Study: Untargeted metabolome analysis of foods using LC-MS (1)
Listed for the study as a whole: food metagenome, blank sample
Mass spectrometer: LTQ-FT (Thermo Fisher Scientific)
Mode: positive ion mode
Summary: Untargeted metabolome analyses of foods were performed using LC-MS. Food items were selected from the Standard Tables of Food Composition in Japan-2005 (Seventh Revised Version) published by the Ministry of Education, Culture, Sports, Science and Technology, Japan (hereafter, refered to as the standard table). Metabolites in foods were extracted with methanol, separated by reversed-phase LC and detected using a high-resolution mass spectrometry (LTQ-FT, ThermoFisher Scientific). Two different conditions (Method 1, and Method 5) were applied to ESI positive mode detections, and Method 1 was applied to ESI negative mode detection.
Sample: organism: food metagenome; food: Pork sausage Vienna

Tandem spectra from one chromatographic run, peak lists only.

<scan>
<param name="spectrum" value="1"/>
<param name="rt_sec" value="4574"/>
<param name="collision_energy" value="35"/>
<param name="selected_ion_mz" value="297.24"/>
<mz_values>239.253 255.156 261.284 279.229</mz_values>
<intensity_values>5 3 4 100</intensity_values>
</scan>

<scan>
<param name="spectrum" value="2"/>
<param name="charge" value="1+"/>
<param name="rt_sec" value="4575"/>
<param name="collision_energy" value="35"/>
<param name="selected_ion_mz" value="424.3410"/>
<mz_values>138.966 143.981 147.188 148.965 151.085 153.109 153.932 157.063 161.046 165.015 175.087 179.042 180.980 189.107 190.237 207.171 208.044 219.050 227.008 240.967 245.182 246.187 255.125 256.172 263.291 264.265 267.176 269.094 281.109 283.107 284.093 295.094 309.379 366.283 381.410 407.112</mz_values>
<intensity_values>6 7 6 20 13 7 5 8 19 14 23 18 6 15 5 10 5 5 8 5 100 31 8 5 26 7 7 15 10 9 6 8 15 8 7 9</intensity_values>
</scan>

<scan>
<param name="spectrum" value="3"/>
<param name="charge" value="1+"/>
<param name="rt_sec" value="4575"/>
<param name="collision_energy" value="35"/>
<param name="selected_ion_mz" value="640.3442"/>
<mz_values>538.372 556.412 586.304 604.219 622.356</mz_values>
<intensity_values>6 77 22 35 100</intensity_values>
</scan>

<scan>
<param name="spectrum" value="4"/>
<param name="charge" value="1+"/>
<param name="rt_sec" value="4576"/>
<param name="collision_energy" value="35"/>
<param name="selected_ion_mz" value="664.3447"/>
<mz_values>286.176 478.145 502.498 562.259 580.374 610.352 627.813 628.435 645.608 646.283</mz_values>
<intensity_values>5 4 5 16 71 19 15 44 6 100</intensity_values>
</scan>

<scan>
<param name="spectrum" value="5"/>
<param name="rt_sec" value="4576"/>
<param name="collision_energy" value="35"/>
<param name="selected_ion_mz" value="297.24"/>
<mz_values>239.196 261.166 279.179</mz_values>
<intensity_values>4 7 100</intensity_values>
</scan>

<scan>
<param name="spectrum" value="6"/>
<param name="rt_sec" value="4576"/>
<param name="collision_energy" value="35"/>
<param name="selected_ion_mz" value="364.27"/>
<mz_values>113.024 122.906 166.932 168.950 173.073 175.207 176.978 179.015 201.200 217.126 226.993 237.196 275.196 279.070 293.851 295.037 301.186 304.277 318.273 318.997 320.866 321.755 323.206 327.375 333.092 335.980 337.218 338.156 346.258 347.351 349.097 350.138 354.998 362.246</mz_values>
<intensity_values>8 4 4 6 5 3 5 3 4 4 100 4 4 7 3 9 12 10 4 3 13 5 3 8 8 5 9 3 66 8 6 6 9 6</intensity_values>
</scan>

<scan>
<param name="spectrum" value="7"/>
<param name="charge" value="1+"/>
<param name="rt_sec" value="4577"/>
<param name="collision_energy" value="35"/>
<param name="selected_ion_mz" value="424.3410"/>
<mz_values>134.859 144.025 147.122 152.905 156.866 161.192 163.043 164.145 164.856 171.995 175.047 177.161 179.029 184.806 191.238 193.162 203.226 207.118 219.187 241.017 245.269 246.258 263.220 270.869 281.271 292.246 310.105 331.163 334.218 365.372 366.998 370.450 379.056 383.280 389.191 407.444</mz_values>
<intensity_values>12 9 37 12 15 18 14 8 22 16 86 12 39 11 12 21 20 19 8 23 100 76 90 8 10 16 16 16 11 33 8 8 17 15 16 37</intensity_values>
</scan>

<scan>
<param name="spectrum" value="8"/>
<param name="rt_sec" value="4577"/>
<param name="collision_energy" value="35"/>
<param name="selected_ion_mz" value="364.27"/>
<mz_values>124.947 130.841 141.162 144.121 147.091 148.923 154.876 169.150 175.054 177.076 182.198 192.895 195.242 197.099 201.116 211.144 223.104 227.138 276.921 283.034 293.185 315.243 319.351 322.395 323.197 332.037 333.111 346.316 347.334 348.362 349.693 355.405</mz_values>
<intensity_values>5 3 6 9 9 7 8 8 4 4 6 6 3 5 4 5 8 30 5 8 6 6 12 16 4 4 3 100 20 6 8 12</intensity_values>
</scan>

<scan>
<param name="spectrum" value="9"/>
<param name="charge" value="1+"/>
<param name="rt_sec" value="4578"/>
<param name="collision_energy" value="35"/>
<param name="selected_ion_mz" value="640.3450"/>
<mz_values>538.257 556.269 585.538 586.312 591.377 604.265 609.291 622.347</mz_values>
<intensity_values>12 60 4 12 3 40 3 100</intensity_values>
</scan>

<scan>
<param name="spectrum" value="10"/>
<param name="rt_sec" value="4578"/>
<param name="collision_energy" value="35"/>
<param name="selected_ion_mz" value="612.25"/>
<mz_values>386.209 387.247 430.414 450.388 451.063 476.285 477.381 494.215 495.358 552.570 568.760 583.111 593.449 594.224</mz_values>
<intensity_values>7 3 12 6 3 100 81 8 5 3 4 5 7 8</intensity_values>
</scan>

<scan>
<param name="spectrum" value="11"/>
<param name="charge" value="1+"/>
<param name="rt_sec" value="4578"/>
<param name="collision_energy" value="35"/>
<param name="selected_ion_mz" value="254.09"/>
<mz_values>109.059 122.992 128.137 129.094 129.983 138.856 147.053 150.963 151.938 166.892 179.919 186.127 194.211 196.055 199.208 206.248 208.079 209.924 211.143 212.010 217.924 222.029 223.821 225.280 226.164 236.202 238.204 239.112 252.236</mz_values>
<intensity_values>4 3 5 16 4 4 4 100 26 4 4 4 14 9 7 11 4 4 7 18 16 5 5 21 20 47 4 34 12</intensity_values>
</scan>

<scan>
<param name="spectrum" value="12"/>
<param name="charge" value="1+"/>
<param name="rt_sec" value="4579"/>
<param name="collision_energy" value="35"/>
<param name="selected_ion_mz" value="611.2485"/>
<mz_values>299.301 430.256 450.348 476.280 477.404 494.202 593.355 594.462</mz_values>
<intensity_values>4 5 7 100 42 3 8 4</intensity_values>
</scan>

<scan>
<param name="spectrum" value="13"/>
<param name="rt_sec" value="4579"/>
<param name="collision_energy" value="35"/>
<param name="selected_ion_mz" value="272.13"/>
<mz_values>135.078 200.988 254.157</mz_values>
<intensity_values>5 100 4</intensity_values>
</scan>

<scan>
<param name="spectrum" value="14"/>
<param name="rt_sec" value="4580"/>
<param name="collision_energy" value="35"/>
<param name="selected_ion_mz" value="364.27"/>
<mz_values>109.018 137.098 153.063 155.061 170.017 177.089 179.032 187.036 203.081 204.214 211.219 227.102 235.075 263.000 276.139 276.848 288.187 291.203 294.851 297.095 301.215 305.176 314.965 318.312 320.996 322.288 323.787 328.181 333.253 336.128 337.151 345.656 346.282 346.980 348.136 349.131</mz_values>
<intensity_values>5 10 7 5 5 12 4 5 5 5 10 66 15 5 5 4 8 9 4 13 9 8 11 46 6 11 9 8 4 18 16 24 100 26 8 24</intensity_values>
</scan>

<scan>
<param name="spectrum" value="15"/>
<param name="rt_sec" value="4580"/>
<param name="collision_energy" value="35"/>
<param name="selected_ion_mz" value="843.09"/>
<mz_values>532.130 543.352 688.094 699.441 779.334 781.932 824.394</mz_values>
<intensity_values>16 46 31 29 100 12 33</intensity_values>
</scan>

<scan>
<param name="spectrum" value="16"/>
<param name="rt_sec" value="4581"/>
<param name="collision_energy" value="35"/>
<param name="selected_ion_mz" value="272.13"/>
<mz_values>135.029 201.079 254.059</mz_values>
<intensity_values>5 100 5</intensity_values>
</scan>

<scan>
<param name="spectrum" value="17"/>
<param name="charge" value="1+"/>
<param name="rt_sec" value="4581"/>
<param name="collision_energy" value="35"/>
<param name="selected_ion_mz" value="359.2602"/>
<mz_values>251.166 265.136 341.233 342.178 344.135</mz_values>
<intensity_values>14 12 100 5 5</intensity_values>
</scan>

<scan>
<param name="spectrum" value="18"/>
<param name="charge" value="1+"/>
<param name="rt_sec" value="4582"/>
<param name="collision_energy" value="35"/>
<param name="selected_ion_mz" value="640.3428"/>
<mz_values>337.351 367.243 538.400 555.354 556.386 568.371 586.301 604.267 622.251</mz_values>
<intensity_values>4 4 8 6 92 5 19 37 100</intensity_values>
</scan>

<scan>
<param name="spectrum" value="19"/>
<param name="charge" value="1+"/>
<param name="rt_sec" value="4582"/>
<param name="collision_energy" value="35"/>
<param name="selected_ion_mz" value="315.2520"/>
<mz_values>279.145 283.196 287.194 297.116</mz_values>
<intensity_values>32 11 4 100</intensity_values>
</scan>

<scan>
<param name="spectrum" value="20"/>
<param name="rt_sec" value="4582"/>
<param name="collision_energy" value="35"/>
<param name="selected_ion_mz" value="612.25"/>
<mz_values>430.345 450.258 476.279 477.344 593.297 594.378</mz_values>
<intensity_values>15 9 100 61 8 5</intensity_values>
</scan>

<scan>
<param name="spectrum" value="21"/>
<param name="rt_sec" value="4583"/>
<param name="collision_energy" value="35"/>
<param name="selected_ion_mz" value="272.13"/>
<mz_values>135.016 201.015 254.221</mz_values>
<intensity_values>6 100 5</intensity_values>
</scan>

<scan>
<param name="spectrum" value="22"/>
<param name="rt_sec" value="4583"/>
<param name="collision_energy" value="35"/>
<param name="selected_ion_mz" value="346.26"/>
<mz_values>195.912 243.143 293.262 310.144 317.200 328.118</mz_values>
<intensity_values>3 12 10 49 3 100</intensity_values>
</scan>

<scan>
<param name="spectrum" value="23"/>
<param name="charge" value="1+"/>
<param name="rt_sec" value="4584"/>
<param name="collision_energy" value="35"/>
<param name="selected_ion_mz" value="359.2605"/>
<mz_values>247.296 251.206 265.291 268.997 317.095 331.406 341.271 342.198</mz_values>
<intensity_values>3 23 8 3 4 6 100 3</intensity_values>
</scan>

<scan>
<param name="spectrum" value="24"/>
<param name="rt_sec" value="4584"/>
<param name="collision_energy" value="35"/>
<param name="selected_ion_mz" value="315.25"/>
<mz_values>201.215 279.304 283.325 287.245 297.160</mz_values>
<intensity_values>3 24 6 5 100</intensity_values>
</scan>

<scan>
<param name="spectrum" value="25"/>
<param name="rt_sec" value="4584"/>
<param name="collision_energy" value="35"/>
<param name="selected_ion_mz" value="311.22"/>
<mz_values>225.038 253.100 275.075 293.191</mz_values>
<intensity_values>4 8 15 100</intensity_values>
</scan>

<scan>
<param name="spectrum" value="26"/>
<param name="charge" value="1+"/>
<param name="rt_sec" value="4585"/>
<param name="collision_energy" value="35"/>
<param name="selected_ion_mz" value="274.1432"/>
<mz_values>134.969 175.112 201.082</mz_values>
<intensity_values>8 7 100</intensity_values>
</scan>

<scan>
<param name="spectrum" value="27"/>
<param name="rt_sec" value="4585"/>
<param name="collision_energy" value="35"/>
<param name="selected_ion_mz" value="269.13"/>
<mz_values>241.121 251.209 254.178</mz_values>
<intensity_values>31 16 100</intensity_values>
</scan>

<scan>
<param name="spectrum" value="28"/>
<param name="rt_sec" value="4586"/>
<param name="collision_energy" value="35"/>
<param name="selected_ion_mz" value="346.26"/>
<mz_values>217.190 243.085 253.176 257.126 275.062 293.237 310.130 311.106 328.150</mz_values>
<intensity_values>4 20 6 4 8 3 61 9 100</intensity_values>
</scan>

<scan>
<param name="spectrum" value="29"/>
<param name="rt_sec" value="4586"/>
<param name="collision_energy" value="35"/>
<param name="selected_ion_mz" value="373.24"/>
<mz_values>257.200 279.257 281.127 285.143 287.969 313.182 337.308 341.240 355.165 356.169</mz_values>
<intensity_values>4 10 7 3 5 7 9 8 100 18</intensity_values>
</scan>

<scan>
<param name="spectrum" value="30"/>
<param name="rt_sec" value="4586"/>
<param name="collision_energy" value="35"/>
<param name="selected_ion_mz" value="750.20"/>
<mz_values>489.286 493.104 568.554 585.863 681.544 693.893 699.940 731.658 732.480</mz_values>
<intensity_values>100 29 58 34 17 84 24 67 17</intensity_values>
</scan>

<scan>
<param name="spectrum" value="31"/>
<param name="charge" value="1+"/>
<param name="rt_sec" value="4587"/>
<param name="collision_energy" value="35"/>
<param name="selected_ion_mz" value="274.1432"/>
<mz_values>135.046 175.028 201.028</mz_values>
<intensity_values>11 5 100</intensity_values>
</scan>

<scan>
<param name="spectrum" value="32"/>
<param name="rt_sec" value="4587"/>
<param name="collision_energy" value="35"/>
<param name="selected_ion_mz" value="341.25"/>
<mz_values>245.225 247.176 281.350 305.250 309.209 313.208 323.306</mz_values>
<intensity_values>4 5 9 4 5 12 100</intensity_values>
</scan>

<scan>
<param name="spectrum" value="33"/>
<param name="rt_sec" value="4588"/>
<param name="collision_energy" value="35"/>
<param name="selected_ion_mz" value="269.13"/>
<mz_values>241.139 251.236 254.115</mz_values>
<intensity_values>25 9 100</intensity_values>
</scan>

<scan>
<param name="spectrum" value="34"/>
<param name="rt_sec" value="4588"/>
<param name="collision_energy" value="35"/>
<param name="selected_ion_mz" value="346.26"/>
<mz_values>123.037 194.936 222.093 225.008 242.911 251.016 293.279 297.144 310.306 328.193 328.949</mz_values>
<intensity_values>7 14 3 5 7 4 12 6 70 100 14</intensity_values>
</scan>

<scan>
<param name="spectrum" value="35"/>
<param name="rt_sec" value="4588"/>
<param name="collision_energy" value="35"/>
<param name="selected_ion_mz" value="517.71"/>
<mz_values>163.018 270.242 272.933 287.324 295.079 309.268 323.152 324.182 349.096 355.003 364.106 368.298 377.212 379.348 389.428 392.460 404.115 408.315 417.144 426.406 440.156 442.109 448.092 456.256 470.067 471.839 482.394 485.375 488.115 488.868 489.950 494.492 499.325 500.537 501.351 508.511</mz_values>
<intensity_values>5 12 11 14 4 5 12 18 19 6 19 9 17 8 24 19 53 20 17 20 14 7 7 30 11 9 16 58 12 5 7 24 100 75 7 12</intensity_values>
</scan>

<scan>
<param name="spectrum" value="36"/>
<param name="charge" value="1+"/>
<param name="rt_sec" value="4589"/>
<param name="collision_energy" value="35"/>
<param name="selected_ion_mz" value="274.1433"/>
<mz_values>134.998 173.094 175.058 201.021</mz_values>
<intensity_values>11 4 7 100</intensity_values>
</scan>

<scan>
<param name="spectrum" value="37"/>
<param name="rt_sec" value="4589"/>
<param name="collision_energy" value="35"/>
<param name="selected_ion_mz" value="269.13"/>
<mz_values>224.054 241.142 251.169 254.088</mz_values>
<intensity_values>3 30 6 100</intensity_values>
</scan>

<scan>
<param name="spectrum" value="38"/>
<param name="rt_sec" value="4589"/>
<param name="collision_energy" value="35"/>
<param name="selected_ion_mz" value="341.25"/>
<mz_values>135.027 245.262 281.250 313.321 323.246</mz_values>
<intensity_values>3 5 4 5 100</intensity_values>
</scan>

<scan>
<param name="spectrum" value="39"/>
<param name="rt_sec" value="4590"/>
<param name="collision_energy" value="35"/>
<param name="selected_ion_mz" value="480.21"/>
<mz_values>299.240 451.299 461.498 462.373 463.449 465.191</mz_values>
<intensity_values>100 3 3 3 3 3</intensity_values>
</scan>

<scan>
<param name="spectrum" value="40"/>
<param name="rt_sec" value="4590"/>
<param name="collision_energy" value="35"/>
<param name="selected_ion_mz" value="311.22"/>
<mz_values>225.027 253.158 268.862 275.219 293.226</mz_values>
<intensity_values>4 8 5 12 100</intensity_values>
</scan>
